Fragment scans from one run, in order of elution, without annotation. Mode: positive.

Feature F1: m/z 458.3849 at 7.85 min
[458.385 = 999 | 391.178 = 151 | 440.375 = 145 | 404.351 = 135 | 422.364 = 122 | 409.193 = 119 | 107.086 = 101 | 348.325 = 99 | 331.155 = 78 | 170.118 = 77 | 173.097 = 73 | 359.151 = 73 | 95.086 = 72 | 447.349 = 68 | 377.161 = 66 | 299.129 = 65 | 135.081 = 65 | 161.097 = 63 | 215.108 = 62 | 121.102 = 62 | 133.102 = 59 | 119.086 = 58]

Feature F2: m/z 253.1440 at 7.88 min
[207.138 = 999 | 253.144 = 748 | 197.081 = 574 | 221.118 = 354 | 179.071 = 249 | 141.055 = 201 | 127.076 = 194 | 113.060 = 167 | 85.065 = 161 | 109.065 = 157 | 151.076 = 126 | 235.133 = 105 | 169.086 = 93 | 175.112 = 73 | 107.086 = 72 | 81.070 = 69 | 133.101 = 59 | 147.117 = 58 | 203.107 = 58 | 119.086 = 52 | 111.081 = 51 | 217.123 = 48]

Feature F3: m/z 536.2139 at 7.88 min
[149.024 = 999 | 207.066 = 462 | 295.118 = 330 | 265.107 = 310 | 89.060 = 117 | 193.050 = 113 | 189.055 = 74 | 251.091 = 49 | 161.061 = 39 | 501.166 = 37 | 447.346 = 30 | 107.086 = 23 | 443.136 = 23 | 135.081 = 23]

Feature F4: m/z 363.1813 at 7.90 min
[363.179 = 999 | 345.170 = 334 | 83.049 = 284 | 285.149 = 235 | 159.117 = 229 | 299.165 = 226 | 317.175 = 205 | 119.086 = 204 | 107.086 = 204 | 105.070 = 196 | 157.102 = 196 | 257.154 = 184 | 171.117 = 182 | 271.169 = 180 | 133.101 = 178 | 93.070 = 177 | 313.144 = 172 | 95.086 = 171 | 109.065 = 170 | 81.070 = 170 | 183.117 = 168 | 145.102 = 166]

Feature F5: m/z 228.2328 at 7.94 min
[95.086 = 999 | 228.233 = 801 | 109.102 = 510 | 81.070 = 325 | 175.148 = 298 | 83.086 = 260 | 97.101 = 156 | 133.101 = 153 | 119.086 = 138 | 135.117 = 136 | 123.117 = 100 | 107.086 = 99 | 193.160 = 98 | 93.070 = 87 | 91.054 = 55 | 105.070 = 52 | 151.149 = 50 | 147.117 = 30 | 97.065 = 28 | 122.105 = 27 | 210.222 = 26 | 111.080 = 26]

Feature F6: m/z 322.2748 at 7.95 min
[254.212 = 999 | 322.275 = 986 | 101.060 = 870 | 118.086 = 658 | 184.134 = 616 | 186.149 = 486 | 130.087 = 473 | 252.196 = 450 | 198.149 = 212 | 116.071 = 139 | 98.060 = 99 | 166.159 = 84 | 84.081 = 77 | 152.107 = 58 | 84.045 = 43 | 305.174 = 28 | 135.044 = 27 | 100.076 = 25 | 107.049 = 24 | 290.176 = 22]

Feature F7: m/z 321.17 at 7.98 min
[321.170 = 999 | 303.160 = 452 | 243.138 = 363 | 275.165 = 314 | 257.154 = 300 | 303.196 = 274 | 229.123 = 257 | 119.086 = 256 | 171.118 = 255 | 201.128 = 255 | 159.117 = 242 | 133.102 = 225 | 187.112 = 224 | 261.148 = 223 | 285.149 = 221 | 145.101 = 220 | 107.086 = 219 | 215.143 = 216 | 157.101 = 209 | 95.086 = 207 | 215.107 = 204 | 109.102 = 202]

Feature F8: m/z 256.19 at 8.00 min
[224.165 = 999 | 206.154 = 361 | 164.107 = 94 | 215.147 = 26 | 95.086 = 24 | 133.101 = 23 | 175.148 = 23]

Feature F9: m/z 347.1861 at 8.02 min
[347.186 = 999 | 291.123 = 400 | 329.175 = 248 | 205.123 = 190 | 301.181 = 185 | 107.086 = 161 | 287.165 = 150 | 283.169 = 147 | 269.154 = 144 | 95.086 = 139 | 171.117 = 135 | 157.101 = 130 | 135.081 = 128 | 119.086 = 126 | 227.144 = 123 | 329.269 = 122 | 199.112 = 120 | 311.165 = 119 | 145.102 = 113 | 241.160 = 113 | 227.107 = 107 | 159.117 = 106]

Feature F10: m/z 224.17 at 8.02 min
[206.154 = 999 | 164.106 = 322 | 141.959 = 175 | 159.970 = 116 | 155.975 = 107 | 113.964 = 107 | 166.095 = 98 | 178.077 = 91 | 164.061 = 82 | 178.123 = 53 | 109.101 = 46 | 160.121 = 46 | 121.102 = 46 | 93.070 = 42 | 200.973 = 36 | 152.107 = 36 | 177.957 = 34 | 165.091 = 34 | 95.086 = 34 | 206.126 = 34 | 136.120 = 33 | 146.104 = 33]

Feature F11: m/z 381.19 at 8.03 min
[133.102 = 999 | 107.086 = 988 | 81.070 = 914 | 93.070 = 865 | 173.097 = 859 | 119.086 = 844 | 303.160 = 825 | 229.122 = 820 | 149.096 = 813 | 109.065 = 811 | 331.156 = 793 | 95.086 = 759 | 105.070 = 738 | 147.081 = 735 | 145.102 = 732 | 285.149 = 727 | 159.117 = 713 | 187.112 = 711 | 271.134 = 708 | 215.107 = 703 | 171.117 = 679 | 111.081 = 659]

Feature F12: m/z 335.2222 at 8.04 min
[317.211 = 999 | 305.211 = 554 | 335.222 = 483 | 299.201 = 446 | 243.138 = 402 | 173.133 = 399 | 205.123 = 338 | 219.138 = 337 | 95.086 = 286 | 171.117 = 272 | 217.123 = 269 | 159.117 = 243 | 167.071 = 216 | 81.070 = 215 | 119.086 = 210 | 199.148 = 206 | 281.190 = 188 | 185.133 = 177 | 133.101 = 171 | 253.195 = 154 | 197.133 = 152 | 187.148 = 143]

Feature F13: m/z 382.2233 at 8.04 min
[347.186 = 999 | 365.197 = 509 | 301.180 = 222 | 273.185 = 177 | 319.190 = 176 | 291.196 = 175 | 283.169 = 96 | 147.117 = 89 | 195.138 = 84 | 217.123 = 76 | 139.076 = 74 | 329.175 = 65 | 125.060 = 63 | 255.174 = 58 | 333.170 = 57 | 161.133 = 55 | 81.070 = 53 | 245.118 = 50 | 287.164 = 48 | 193.123 = 46 | 347.153 = 44 | 191.107 = 41]

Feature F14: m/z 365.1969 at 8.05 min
[347.186 = 999 | 365.196 = 535 | 301.180 = 451 | 273.185 = 328 | 319.191 = 310 | 147.117 = 286 | 283.170 = 260 | 287.164 = 257 | 171.117 = 254 | 119.086 = 244 | 81.070 = 230 | 159.117 = 220 | 157.102 = 217 | 245.117 = 216 | 199.112 = 215 | 291.195 = 215 | 329.176 = 214 | 125.060 = 213 | 107.086 = 213 | 217.123 = 210 | 93.070 = 203 | 121.102 = 202]

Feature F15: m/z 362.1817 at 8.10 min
[155.071 = 999 | 345.155 = 176 | 259.118 = 160 | 87.044 = 147 | 241.107 = 121 | 173.081 = 107 | 143.071 = 53 | 327.159 = 25]

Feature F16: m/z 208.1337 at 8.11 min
[208.134 = 999 | 84.960 = 795 | 143.997 = 246 | 125.987 = 136 | 102.971 = 134 | 88.022 = 51 | 120.981 = 45 | 165.079 = 30 | 139.076 = 17 | 162.008 = 16]

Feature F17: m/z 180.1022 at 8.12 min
[180.102 = 999 | 152.071 = 877 | 137.047 = 264 | 165.079 = 232 | 120.045 = 47 | 97.991 = 37 | 108.081 = 18 | 116.002 = 18]

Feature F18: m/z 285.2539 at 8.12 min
[198.149 = 999 | 170.154 = 578 | 88.112 = 116 | 85.065 = 47 | 197.165 = 44 | 133.101 = 21 | 193.086 = 20 | 267.244 = 20]

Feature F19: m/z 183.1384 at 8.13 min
[93.070 = 999 | 125.096 = 778 | 133.101 = 569 | 151.112 = 222 | 105.070 = 92 | 91.054 = 82 | 123.117 = 76 | 95.086 = 65 | 81.070 = 62 | 107.086 = 60 | 109.101 = 49 | 113.964 = 46 | 183.138 = 45 | 123.081 = 39 | 109.065 = 27 | 165.128 = 26 | 85.065 = 21]

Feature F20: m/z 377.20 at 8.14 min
[377.195 = 999 | 359.186 = 326 | 345.171 = 317 | 299.165 = 285 | 145.101 = 230 | 119.086 = 215 | 157.102 = 211 | 93.070 = 211 | 331.191 = 207 | 341.175 = 196 | 95.086 = 195 | 171.118 = 191 | 285.149 = 191 | 317.176 = 190 | 133.102 = 189 | 121.102 = 186 | 281.154 = 185 | 327.160 = 184 | 81.070 = 181 | 271.171 = 175 | 135.080 = 174 | 239.144 = 169]

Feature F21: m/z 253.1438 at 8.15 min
[253.144 = 999 | 207.138 = 903 | 197.081 = 536 | 179.071 = 259 | 235.133 = 186 | 109.065 = 158 | 193.122 = 153 | 221.118 = 149 | 151.076 = 146 | 175.112 = 135 | 133.101 = 135 | 127.076 = 129 | 161.096 = 99 | 147.117 = 95 | 107.086 = 90 | 105.070 = 90 | 81.070 = 89 | 119.086 = 86 | 169.086 = 85 | 193.086 = 85 | 95.086 = 84 | 121.101 = 75]

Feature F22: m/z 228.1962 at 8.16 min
[95.086 = 999 | 175.149 = 636 | 109.101 = 611 | 81.070 = 410 | 83.086 = 391 | 193.159 = 257 | 97.101 = 250 | 133.101 = 236 | 119.086 = 194 | 93.070 = 123 | 147.117 = 116 | 151.148 = 109 | 228.197 = 105 | 111.081 = 102 | 137.096 = 88 | 97.065 = 84 | 123.117 = 78 | 211.170 = 76 | 105.070 = 75 | 107.086 = 72 | 149.133 = 65 | 135.117 = 58]

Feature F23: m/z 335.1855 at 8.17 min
[335.186 = 999 | 317.212 = 593 | 317.175 = 490 | 243.138 = 360 | 159.117 = 360 | 119.086 = 355 | 145.101 = 332 | 171.117 = 317 | 133.102 = 307 | 299.201 = 306 | 95.086 = 302 | 303.159 = 296 | 173.133 = 287 | 81.070 = 283 | 107.086 = 280 | 187.112 = 274 | 271.170 = 260 | 215.144 = 260 | 205.123 = 255 | 257.154 = 250 | 197.133 = 246 | 305.212 = 245]

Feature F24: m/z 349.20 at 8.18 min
[349.202 = 999 | 331.191 = 587 | 285.185 = 421 | 331.154 = 413 | 157.102 = 368 | 145.101 = 357 | 271.169 = 340 | 299.164 = 330 | 229.122 = 327 | 133.101 = 325 | 313.180 = 325 | 271.135 = 323 | 135.081 = 320 | 289.143 = 319 | 93.070 = 311 | 161.097 = 298 | 257.155 = 297 | 107.086 = 297 | 243.138 = 295 | 81.070 = 294 | 211.148 = 293 | 197.133 = 289]

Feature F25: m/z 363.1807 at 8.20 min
[363.179 = 999 | 345.170 = 382 | 299.165 = 367 | 317.176 = 364 | 271.170 = 298 | 285.149 = 258 | 157.101 = 232 | 303.159 = 225 | 243.139 = 221 | 331.191 = 221 | 159.117 = 214 | 197.132 = 214 | 225.128 = 202 | 133.102 = 199 | 239.145 = 197 | 345.208 = 197 | 95.086 = 193 | 107.086 = 193 | 145.102 = 181 | 271.134 = 179 | 331.154 = 177 | 173.096 = 176]

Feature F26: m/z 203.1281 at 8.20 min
[83.086 = 999 | 111.081 = 754 | 189.112 = 662 | 139.076 = 383 | 157.086 = 353 | 143.107 = 154 | 129.091 = 58 | 93.070 = 57 | 125.096 = 47 | 121.065 = 47 | 95.086 = 43 | 171.102 = 40 | 97.065 = 30 | 139.053 = 27 | 79.054 = 24]

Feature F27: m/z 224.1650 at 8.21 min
[224.165 = 999 | 206.154 = 709 | 164.107 = 226 | 138.092 = 82 | 178.123 = 48 | 152.107 = 39 | 163.099 = 39 | 150.091 = 33 | 110.060 = 30 | 136.076 = 23 | 178.159 = 18 | 148.076 = 16 | 180.139 = 15]

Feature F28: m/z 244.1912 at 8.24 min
[212.165 = 999 | 149.133 = 322 | 166.159 = 242 | 167.143 = 150 | 83.086 = 87 | 93.070 = 74 | 81.070 = 73 | 107.086 = 68 | 159.117 = 63 | 194.154 = 55 | 184.170 = 53 | 121.101 = 46 | 177.128 = 43 | 111.081 = 42 | 97.065 = 42 | 95.086 = 38 | 109.101 = 29 | 135.117 = 27 | 195.138 = 21]

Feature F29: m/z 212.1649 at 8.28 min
[212.165 = 999 | 166.159 = 841 | 149.133 = 573 | 83.086 = 308 | 93.070 = 274 | 107.086 = 243 | 167.143 = 211 | 81.070 = 208 | 135.117 = 158 | 95.086 = 149 | 97.065 = 135 | 153.128 = 118 | 111.081 = 117 | 159.117 = 114 | 121.101 = 109 | 194.154 = 105 | 184.170 = 94 | 109.101 = 88 | 97.101 = 72 | 100.076 = 70 | 114.092 = 70 | 88.953 = 62]

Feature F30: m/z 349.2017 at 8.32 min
[349.197 = 999 | 331.191 = 519 | 271.169 = 451 | 107.086 = 402 | 271.134 = 400 | 229.123 = 366 | 285.185 = 345 | 171.117 = 324 | 157.102 = 323 | 331.155 = 321 | 159.117 = 319 | 243.139 = 318 | 95.086 = 312 | 161.096 = 308 | 109.065 = 307 | 119.086 = 301 | 145.101 = 294 | 313.180 = 294 | 105.070 = 293 | 93.070 = 287 | 81.070 = 276 | 211.113 = 273]

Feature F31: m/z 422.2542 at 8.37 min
[262.144 = 999 | 100.076 = 502 | 125.023 = 447 | 404.243 = 403 | 280.155 = 339 | 263.128 = 251 | 112.112 = 238 | 169.050 = 190 | 405.185 = 189 | 387.179 = 178 | 254.212 = 145 | 95.086 = 140 | 81.070 = 131 | 230.119 = 125 | 125.096 = 120 | 387.222 = 115 | 119.086 = 108 | 113.096 = 106 | 83.086 = 103 | 93.070 = 102 | 99.044 = 96 | 245.117 = 96]

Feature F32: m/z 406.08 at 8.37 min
[244.206 = 999 | 406.080 = 737 | 161.120 = 145 | 278.167 = 143 | 242.191 = 135 | 174.128 = 87 | 370.103 = 70 | 228.175 = 28]

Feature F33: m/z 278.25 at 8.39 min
[233.190 = 999 | 278.248 = 496 | 163.112 = 43]

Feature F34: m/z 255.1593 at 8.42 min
[195.138 = 999 | 109.101 = 190 | 139.076 = 138 | 149.133 = 129 | 151.148 = 120 | 255.160 = 115 | 167.143 = 91 | 137.096 = 72 | 95.086 = 61 | 135.081 = 55 | 125.096 = 50 | 191.143 = 43 | 107.086 = 38 | 193.159 = 36 | 111.081 = 35 | 153.091 = 29 | 175.148 = 28 | 123.117 = 26 | 177.128 = 25 | 237.149 = 24 | 123.081 = 22 | 135.117 = 22]

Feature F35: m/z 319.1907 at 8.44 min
[319.191 = 999 | 301.180 = 536 | 145.101 = 311 | 171.117 = 248 | 163.112 = 239 | 119.086 = 231 | 95.086 = 229 | 157.102 = 218 | 93.070 = 203 | 159.117 = 200 | 121.101 = 200 | 283.169 = 190 | 301.144 = 167 | 255.175 = 166 | 81.070 = 160 | 259.169 = 159 | 133.101 = 157 | 287.165 = 153 | 241.123 = 150 | 259.134 = 147 | 107.086 = 145 | 173.133 = 145]

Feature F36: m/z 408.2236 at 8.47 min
[187.097 = 999 | 155.071 = 264 | 111.044 = 217 | 143.071 = 132 | 115.076 = 125 | 161.081 = 113 | 129.055 = 65 | 249.134 = 52 | 217.107 = 45 | 83.049 = 41 | 137.060 = 27 | 97.065 = 21]

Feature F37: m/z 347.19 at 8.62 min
[347.185 = 999 | 159.117 = 275 | 329.175 = 266 | 287.164 = 206 | 109.102 = 197 | 119.086 = 197 | 157.102 = 192 | 121.101 = 173 | 81.070 = 171 | 269.154 = 170 | 145.101 = 166 | 301.180 = 150 | 95.086 = 149 | 199.112 = 145 | 229.144 = 141 | 105.070 = 141 | 183.117 = 137 | 133.101 = 133 | 227.107 = 132 | 107.086 = 130 | 283.170 = 129 | 169.102 = 129]

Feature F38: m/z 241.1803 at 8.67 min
[209.154 = 999 | 153.091 = 105 | 241.181 = 27 | 125.096 = 22]

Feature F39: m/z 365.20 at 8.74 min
[365.195 = 999 | 171.117 = 495 | 119.086 = 494 | 287.165 = 491 | 95.086 = 479 | 93.070 = 416 | 145.102 = 414 | 347.184 = 412 | 107.086 = 408 | 269.154 = 386 | 105.070 = 380 | 333.170 = 375 | 133.101 = 359 | 121.101 = 355 | 109.101 = 354 | 135.080 = 340 | 255.138 = 339 | 81.070 = 336 | 131.086 = 332 | 159.117 = 331 | 157.102 = 326 | 123.081 = 325]

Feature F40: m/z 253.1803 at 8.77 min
[85.065 = 999 | 113.060 = 522 | 93.070 = 480 | 221.154 = 376 | 203.144 = 371 | 119.086 = 357 | 121.101 = 340 | 105.070 = 305 | 177.128 = 298 | 145.101 = 290 | 133.101 = 281 | 159.117 = 274 | 107.086 = 273 | 127.076 = 269 | 185.133 = 265 | 95.049 = 257 | 175.148 = 256 | 147.117 = 214 | 81.070 = 205 | 217.159 = 204 | 161.133 = 203 | 95.086 = 203]

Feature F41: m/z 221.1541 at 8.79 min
[93.070 = 999 | 85.065 = 599 | 221.154 = 466 | 203.144 = 369 | 185.133 = 290 | 161.133 = 253 | 105.070 = 230 | 159.117 = 200 | 107.086 = 185 | 95.086 = 179 | 133.101 = 178 | 113.060 = 177 | 143.086 = 167 | 119.086 = 160 | 161.097 = 159 | 147.117 = 159 | 175.148 = 137 | 91.054 = 129 | 81.070 = 124 | 177.128 = 119 | 145.101 = 111 | 157.102 = 105]

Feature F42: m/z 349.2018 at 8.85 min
[349.201 = 999 | 257.154 = 923 | 331.191 = 731 | 219.102 = 518 | 285.185 = 482 | 203.107 = 437 | 313.180 = 413 | 275.164 = 408 | 211.148 = 380 | 229.123 = 372 | 271.170 = 354 | 221.117 = 342 | 173.096 = 338 | 95.086 = 331 | 193.087 = 329 | 197.133 = 320 | 261.149 = 310 | 171.118 = 297 | 183.117 = 293 | 119.086 = 287 | 303.195 = 284 | 107.086 = 272]

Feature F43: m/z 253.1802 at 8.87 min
[127.076 = 999 | 95.049 = 888 | 193.123 = 213 | 121.101 = 180 | 107.086 = 148 | 119.086 = 145 | 221.154 = 130 | 203.144 = 125 | 133.101 = 125 | 95.086 = 121 | 85.065 = 96 | 147.117 = 92 | 109.101 = 92 | 175.112 = 91 | 81.070 = 90 | 105.070 = 88 | 161.133 = 87 | 185.133 = 84 | 109.065 = 84 | 221.118 = 83 | 93.070 = 82 | 145.102 = 79]

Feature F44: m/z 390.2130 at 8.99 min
[187.097 = 999 | 373.187 = 895 | 111.044 = 547 | 129.055 = 211 | 169.086 = 179 | 101.060 = 155 | 227.128 = 115 | 83.049 = 96 | 245.138 = 80 | 147.065 = 41 | 95.086 = 30 | 123.081 = 25 | 141.091 = 23 | 85.029 = 22]

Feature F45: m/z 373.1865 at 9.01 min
[187.097 = 999 | 111.044 = 721 | 373.188 = 344 | 129.055 = 276 | 101.060 = 263 | 169.086 = 173 | 83.049 = 148 | 227.128 = 101 | 147.066 = 70 | 245.139 = 60 | 95.086 = 42 | 123.081 = 32 | 85.029 = 29 | 141.091 = 27]

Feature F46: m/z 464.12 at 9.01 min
[464.122 = 999 | 302.248 = 725 | 219.162 = 174 | 336.209 = 133 | 300.232 = 129 | 428.146 = 85 | 232.170 = 53 | 301.241 = 41 | 233.178 = 20]

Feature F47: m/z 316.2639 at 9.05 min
[316.264 = 999 | 286.253 = 110 | 284.238 = 13 | 202.159 = 10 | 171.117 = 9 | 187.149 = 9 | 212.143 = 9 | 298.252 = 8 | 145.101 = 7 | 90.055 = 7 | 119.086 = 7 | 109.101 = 6 | 110.097 = 6 | 267.159 = 6 | 137.096 = 6 | 95.086 = 5 | 107.085 = 5 | 275.144 = 5]

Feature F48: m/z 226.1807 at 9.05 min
[226.180 = 999 | 180.175 = 868 | 163.148 = 406 | 81.070 = 317 | 83.086 = 297 | 95.086 = 282 | 107.086 = 249 | 121.101 = 214 | 97.101 = 198 | 93.070 = 140 | 181.159 = 132 | 173.133 = 114 | 208.170 = 111 | 198.185 = 105 | 124.112 = 102 | 111.081 = 94 | 97.065 = 83 | 79.054 = 79 | 138.128 = 77 | 100.076 = 66 | 110.096 = 63 | 114.091 = 63]

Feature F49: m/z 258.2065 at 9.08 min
[226.181 = 999 | 180.175 = 249 | 163.148 = 236 | 181.159 = 107 | 81.070 = 105 | 107.086 = 87 | 173.133 = 86 | 95.086 = 84 | 83.086 = 77 | 208.170 = 76 | 121.101 = 68 | 97.101 = 60 | 198.185 = 44 | 93.070 = 41 | 111.081 = 31 | 97.065 = 30 | 131.086 = 25 | 109.101 = 23 | 191.143 = 22 | 135.117 = 21 | 124.112 = 21]

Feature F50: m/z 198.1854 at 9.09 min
[198.186 = 999 | 163.148 = 880 | 83.086 = 733 | 181.159 = 561 | 97.101 = 497 | 107.086 = 343 | 81.070 = 281 | 100.076 = 241 | 114.092 = 232 | 121.101 = 228 | 111.081 = 227 | 95.086 = 224 | 97.065 = 203 | 86.060 = 145 | 93.070 = 141 | 125.096 = 141 | 109.101 = 126 | 135.117 = 110 | 128.107 = 107 | 123.117 = 107 | 156.175 = 93 | 142.123 = 69]

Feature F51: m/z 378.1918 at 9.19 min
[137.060 = 999 | 163.076 = 398 | 201.112 = 167 | 181.086 = 157 | 109.029 = 150 | 378.193 = 126 | 225.113 = 122 | 109.065 = 113 | 135.044 = 107 | 361.166 = 57 | 111.044 = 53 | 107.049 = 40 | 91.054 = 40 | 317.138 = 26 | 207.101 = 25 | 119.049 = 24 | 81.070 = 23 | 143.071 = 21]

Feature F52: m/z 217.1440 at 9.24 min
[125.096 = 999 | 97.101 = 703 | 203.128 = 520 | 107.086 = 294 | 135.081 = 238 | 153.091 = 194 | 83.086 = 177 | 157.123 = 90 | 93.070 = 70 | 79.055 = 70 | 81.070 = 55 | 171.102 = 42 | 185.118 = 27 | 111.081 = 27 | 109.101 = 22]

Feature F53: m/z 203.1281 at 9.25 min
[125.096 = 999 | 97.101 = 780 | 107.086 = 291 | 203.128 = 280 | 83.086 = 204 | 135.081 = 203 | 153.091 = 142 | 79.055 = 76 | 93.070 = 73 | 157.123 = 70 | 81.070 = 62 | 171.102 = 40 | 189.112 = 30 | 111.081 = 27 | 91.055 = 21 | 143.107 = 21]

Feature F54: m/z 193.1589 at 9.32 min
[193.159 = 999 | 175.148 = 990 | 95.086 = 492 | 133.101 = 385 | 119.086 = 366 | 81.070 = 323 | 109.101 = 264 | 93.070 = 225 | 149.133 = 215 | 147.117 = 205 | 107.086 = 204 | 105.070 = 169 | 91.054 = 152 | 135.117 = 130 | 121.101 = 115 | 79.055 = 99 | 97.065 = 80 | 111.081 = 71 | 137.096 = 59 | 85.065 = 47 | 123.081 = 46 | 83.086 = 46]

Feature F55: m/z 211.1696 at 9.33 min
[95.086 = 999 | 175.148 = 644 | 109.101 = 564 | 81.070 = 489 | 133.101 = 347 | 83.086 = 331 | 119.086 = 313 | 193.159 = 241 | 97.101 = 240 | 93.070 = 216 | 147.117 = 165 | 97.065 = 146 | 91.054 = 143 | 211.170 = 140 | 105.070 = 140 | 107.086 = 137 | 149.133 = 125 | 151.148 = 125 | 137.096 = 103 | 111.081 = 100 | 79.054 = 95 | 121.101 = 85]

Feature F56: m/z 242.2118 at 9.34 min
[210.186 = 999 | 95.086 = 913 | 81.070 = 583 | 109.101 = 576 | 175.148 = 469 | 225.185 = 363 | 83.086 = 342 | 93.070 = 306 | 133.101 = 300 | 119.086 = 254 | 107.086 = 190 | 147.117 = 172 | 193.159 = 155 | 97.101 = 137 | 105.070 = 135 | 111.081 = 129 | 97.065 = 128 | 79.055 = 125 | 192.178 = 121 | 91.054 = 119 | 149.133 = 111 | 121.101 = 109]

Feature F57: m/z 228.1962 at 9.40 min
[95.086 = 999 | 175.148 = 697 | 109.101 = 670 | 81.070 = 419 | 83.086 = 370 | 193.159 = 281 | 97.101 = 278 | 133.101 = 230 | 119.086 = 189 | 151.148 = 121 | 93.070 = 117 | 147.117 = 112 | 228.196 = 109 | 111.081 = 100 | 97.065 = 93 | 137.096 = 88 | 211.170 = 86 | 107.086 = 86 | 123.117 = 83 | 105.070 = 81 | 149.133 = 75 | 123.081 = 65]

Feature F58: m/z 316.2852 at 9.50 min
[95.086 = 999 | 81.070 = 952 | 109.101 = 708 | 97.101 = 708 | 83.086 = 696 | 245.227 = 593 | 263.237 = 516 | 123.117 = 404 | 133.101 = 333 | 161.133 = 324 | 217.123 = 315 | 142.159 = 313 | 107.086 = 304 | 121.102 = 290 | 147.117 = 287 | 111.117 = 284 | 141.128 = 269 | 100.112 = 253 | 155.143 = 251 | 119.086 = 248 | 85.102 = 241 | 299.258 = 233]

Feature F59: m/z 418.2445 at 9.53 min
[201.112 = 999 | 129.055 = 481 | 111.044 = 394 | 305.138 = 300 | 147.066 = 292 | 337.165 = 287 | 101.060 = 278 | 183.102 = 269 | 401.219 = 268 | 287.128 = 160 | 245.117 = 159 | 387.203 = 150 | 199.113 = 138 | 81.070 = 135 | 227.108 = 124 | 277.142 = 120 | 93.070 = 120 | 133.101 = 114 | 329.160 = 109 | 119.086 = 108 | 107.086 = 105 | 83.049 = 93]

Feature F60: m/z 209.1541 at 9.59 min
[209.154 = 999 | 153.128 = 112 | 107.086 = 104 | 135.117 = 104 | 95.086 = 99 | 153.091 = 93 | 125.096 = 77 | 135.081 = 69 | 149.097 = 59 | 121.102 = 55 | 109.101 = 53 | 81.070 = 52 | 93.070 = 52 | 149.133 = 41 | 83.086 = 40 | 97.065 = 35 | 111.081 = 33 | 167.144 = 30 | 191.143 = 28 | 131.086 = 27 | 84.960 = 27 | 133.101 = 24]

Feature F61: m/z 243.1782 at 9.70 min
[243.178 = 999 | 95.086 = 102 | 123.117 = 102 | 109.101 = 101 | 97.101 = 83 | 81.070 = 83 | 137.133 = 63 | 83.086 = 57 | 111.117 = 55 | 77.006 = 52 | 119.053 = 38 | 193.195 = 33 | 105.037 = 32 | 91.021 = 30 | 133.068 = 16 | 121.101 = 12 | 93.070 = 12 | 107.086 = 11 | 125.132 = 11 | 135.117 = 11 | 87.027 = 10 | 183.117 = 10]

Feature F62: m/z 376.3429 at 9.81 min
[376.343 = 999 | 102.091 = 142 | 134.118 = 103 | 88.076 = 23 | 75.044 = 16 | 318.300 = 11 | 332.316 = 11 | 132.102 = 10 | 85.101 = 10 | 146.118 = 10 | 116.107 = 9 | 89.060 = 6 | 300.290 = 6]

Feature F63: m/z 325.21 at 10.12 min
[131.107 = 999 | 213.089 = 581 | 82.989 = 107 | 123.021 = 55 | 209.117 = 52 | 237.112 = 41 | 81.070 = 29 | 99.081 = 22 | 121.101 = 21 | 109.102 = 21 | 145.102 = 21 | 95.086 = 20]

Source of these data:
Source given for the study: environmental samples
MS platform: Q Exactive
Setting: coral reef, Moorea
Material: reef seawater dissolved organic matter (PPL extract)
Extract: solid-phase extraction (PPL)
Dataset: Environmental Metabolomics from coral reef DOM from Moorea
